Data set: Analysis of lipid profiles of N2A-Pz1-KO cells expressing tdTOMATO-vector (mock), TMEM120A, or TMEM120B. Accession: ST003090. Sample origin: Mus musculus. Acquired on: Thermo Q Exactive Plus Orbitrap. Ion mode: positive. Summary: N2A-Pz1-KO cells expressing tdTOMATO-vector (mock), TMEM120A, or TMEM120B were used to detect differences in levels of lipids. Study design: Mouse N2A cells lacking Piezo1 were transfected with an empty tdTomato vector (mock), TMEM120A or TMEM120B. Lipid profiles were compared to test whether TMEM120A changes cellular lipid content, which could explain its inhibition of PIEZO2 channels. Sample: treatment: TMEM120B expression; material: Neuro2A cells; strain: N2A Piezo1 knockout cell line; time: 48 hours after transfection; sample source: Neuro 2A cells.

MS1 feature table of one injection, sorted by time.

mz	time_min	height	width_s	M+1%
751.5467	13.19	9.4e4	6	-
830.5679	13.19	4.9e5	9	-
678.5418	13.19	4.8e5	13	39
778.5657	13.19	3.7e5	11	-
656.5683	13.19	2.5e5	10	28
822.5628	13.19	2.3e5	8	-
852.5727	13.19	1.5e5	12	-
516.4253	13.19	1.4e5	8	-
841.5409	13.19	1.2e5	3	-
718.5639	13.20	1.8e5	13	-
802.5947	13.20	1.1e5	9	-
751.5702	13.20	1.1e5	4	-
836.6358	13.20	1.0e5	8	-
417.3912	13.21	2.4e5	10	-
585.5554	13.21	2.1e5	9	-
775.5661	13.21	2.0e5	11	-
635.5000	13.21	1.7e5	9	-
370.3672	13.21	1.1e5	6	-
731.0386	13.22	4.5e5	9	-
662.5102	13.22	4.3e5	10	50
655.5650	13.22	4.0e5	10	-
314.3045	13.22	2.5e5	10	-
799.5443	13.22	2.4e5	10	-
828.5501	13.22	1.6e5	4	-
510.4874	13.23	5.7e5	12	46
512.5029	13.23	4.4e5	9	51
736.5830	13.23	4.1e5	13	48
822.5840	13.23	2.9e5	13	-
798.5629	13.23	1.9e5	13	67
382.3671	13.23	1.3e5	10	-
777.5627	13.24	6.6e5	9	-
724.5482	13.24	3.0e5	7	-
701.5113	13.24	2.0e5	13	-
537.5233	13.24	1.6e5	12	-
729.0555	13.24	1.4e5	9	-
805.5767	13.25	3.0e5	5	-
762.5628	13.25	1.2e5	7	-
767.5247	13.25	1.2e5	17	-
717.5620	13.25	5.4e5	21	-
856.5845	13.25	2.9e5	11	60
498.3933	13.25	1.8e5	10	-
1093.7334	13.25	1.3e5	9	-
353.1737	13.25	8.6e4	8	-
819.6573	13.26	4.9e5	11	-
731.9418	13.27	1.3e5	4	-
840.5386	13.27	1.1e5	13	-
664.4899	13.28	3.8e5	9	44
502.4458	13.28	2.1e5	11	-
702.5074	13.28	1.8e5	7	-
733.1856	13.28	1.7e5	11	-
755.0351	13.28	1.6e5	10	-
788.5228	13.28	1.4e5	11	-
921.6235	13.28	1.2e5	13	-
862.5544	13.29	2.5e5	18	-
732.7682	13.29	1.6e5	10	-
815.5937	13.29	1.3e5	17	-
741.5598	13.29	1.1e5	10	-
399.3457	13.29	9.9e4	3	-
833.6723	13.30	6.0e5	12	61
794.5688	13.30	4.4e5	16	-
820.6609	13.30	3.1e5	8	38
1109.8177	13.30	2.4e5	6	88
861.6033	13.30	1.6e5	22	-
896.6208	13.30	1.5e5	10	-
823.5866	13.30	1.3e5	16	-
771.5117	13.30	1.2e5	8	-
828.5725	13.31	2.6e5	10	-
745.0476	13.31	2.2e5	11	-
1096.8103	13.31	1.2e5	6	-
643.5648	13.31	1.1e5	8	-
913.5764	13.32	6.0e5	13	54
534.4504	13.32	1.3e5	4	-
714.5054	13.32	4.4e5	19	66
814.5897	13.32	3.0e5	10	-
719.5956	13.32	2.0e5	6	-
770.5076	13.32	1.9e5	17	-
563.5391	13.32	1.2e5	15	-
732.9284	13.32	1.0e5	5	-
767.5425	13.33	1.8e5	6	-
725.4539	13.33	1.4e5	7	-
426.4489	13.33	1.2e5	6	-
668.6447	13.33	1.1e5	6	-
619.5653	13.33	1.0e5	10	-
751.5678	13.34	2.1e5	11	-
385.3456	13.35	4.2e5	11	-
707.5962	13.35	2.3e5	7	-
876.6029	13.35	1.4e5	8	-
1122.3253	13.35	1.2e5	6	156
757.0532	13.36	7.7e5	8	26
718.5935	13.36	7.5e5	9	-
619.4100	13.36	5.4e5	7	73
777.3269	13.36	2.6e5	15	-
768.0434	13.36	2.1e5	4	-
828.5495	13.36	2.1e5	7	-
829.5536	13.36	1.8e5	9	-
724.9518	13.36	1.8e5	3	-
829.5767	13.36	1.5e5	6	-
630.4003	13.36	1.4e5	4	-
444.4192	13.36	1.3e5	12	-
797.5996	13.36	1.2e5	4	-
853.6055	13.36	1.1e5	5	-
817.5403	13.36	1.1e5	5	-
605.5188	13.36	1.1e5	6	-
762.5069	13.36	8.6e4	4	-
804.5503	13.37	7.9e5	12	-
704.5583	13.37	6.2e5	15	-
696.6488	13.37	5.4e5	12	51
632.4174	13.37	4.5e5	8	76
860.5994	13.37	2.2e5	27	-
946.7177	13.37	1.7e5	7	-
403.2317	13.37	1.4e5	3	-
615.5705	13.37	1.3e5	10	-
476.4454	13.37	1.3e5	10	-
780.6089	13.38	6.5e5	12	61
762.5797	13.38	5.4e5	11	-
935.6399	13.38	3.2e5	12	-
731.9248	13.38	1.4e5	10	-
822.5637	13.38	1.1e5	3	-
778.5346	13.38	9.1e4	5	-
427.3926	13.38	9.1e4	11	-
759.2398	13.38	8.1e4	3	-
750.5647	13.38	4.3e5	10	-
667.6418	13.38	4.0e5	11	-
918.6128	13.38	1.1e5	6	-
757.9032	13.38	1.1e5	6	-
537.5064	13.39	5.4e5	12	-
368.3879	13.39	3.5e5	11	35
845.6726	13.39	2.5e5	13	53
712.4877	13.39	2.1e5	10	-
558.4848	13.39	1.5e5	4	-
463.3448	13.39	1.3e5	5	-
526.5664	13.39	8.2e4	5	-
804.5724	13.40	5.6e5	19	-
851.5992	13.40	4.9e5	13	53
425.4456	13.40	3.1e5	11	-
866.6255	13.40	2.5e5	12	61
890.6546	13.40	2.1e5	6	-
860.6920	13.40	1.9e5	13	-
458.4196	13.40	1.3e5	16	-
574.5034	13.40	1.3e5	7	-
566.9113	13.40	1.2e5	9	-
492.4039	13.40	1.0e5	13	-
936.6443	13.40	8.9e4	3	-
782.0593	13.40	8.5e4	4	-
689.5587	13.40	8.4e4	2	-
934.6364	13.41	4.7e5	14	-
705.5606	13.41	2.9e5	13	-
657.5805	13.41	2.8e5	12	48
737.5674	13.41	2.7e5	14	51
591.5702	13.41	2.5e5	11	34
767.0805	13.41	1.9e5	9	-
768.5783	13.41	1.4e5	8	-
842.6250	13.42	7.9e5	9	-
518.4924	13.42	3.4e5	12	-
854.5662	13.42	1.9e5	6	54
816.6213	13.42	1.7e5	10	-
749.5521	13.42	9.3e4	5	-
763.5836	13.42	9.1e4	12	-
805.5544	13.43	4.7e5	10	-
811.2881	13.43	2.3e5	9	-
694.5371	13.43	2.2e5	14	58
756.2570	13.43	1.8e5	9	-
340.3567	13.43	9.2e4	11	-
826.5580	13.43	8.4e4	2	-
770.0605	13.44	4.4e5	11	-
788.3306	13.44	1.4e5	8	-
833.6369	13.44	9.4e4	4	-
538.1611	13.44	3.3e5	10	-
752.5421	13.44	2.3e5	10	-
754.0729	13.44	2.1e5	6	-
673.5421	13.44	1.4e5	10	-
528.4617	13.45	2.6e5	7	-
752.5209	13.45	1.9e5	16	-
917.6098	13.45	1.9e5	6	-
794.2609	13.45	1.9e5	9	-
798.5608	13.45	1.8e5	3	-
804.3259	13.45	1.7e5	5	-
621.9730	13.45	1.5e5	23	-
730.5739	13.46	6.4e5	8	-
337.3069	13.46	5.2e5	9	-
769.5559	13.46	4.1e5	13	-
443.4087	13.46	2.7e5	8	-
858.5818	13.46	2.5e5	15	-
820.5842	13.46	2.3e5	9	-
727.9585	13.46	2.3e5	6	57
616.5139	13.46	2.2e5	11	48
743.6045	13.46	1.9e5	9	-
770.2241	13.46	1.7e5	15	-
868.5968	13.46	1.3e5	3	-
366.3723	13.46	1.2e5	3	-
460.4353	13.47	4.4e5	10	34
816.5369	13.47	3.2e5	4	-
759.2879	13.47	2.9e5	6	-
859.6883	13.47	2.9e5	12	-
764.6155	13.47	2.8e5	8	-
824.5785	13.47	2.7e5	10	-
554.5136	13.47	1.7e5	10	-
812.5956	13.47	1.5e5	8	-
628.5373	13.47	1.2e5	6	-
301.3094	13.47	1.2e5	8	-
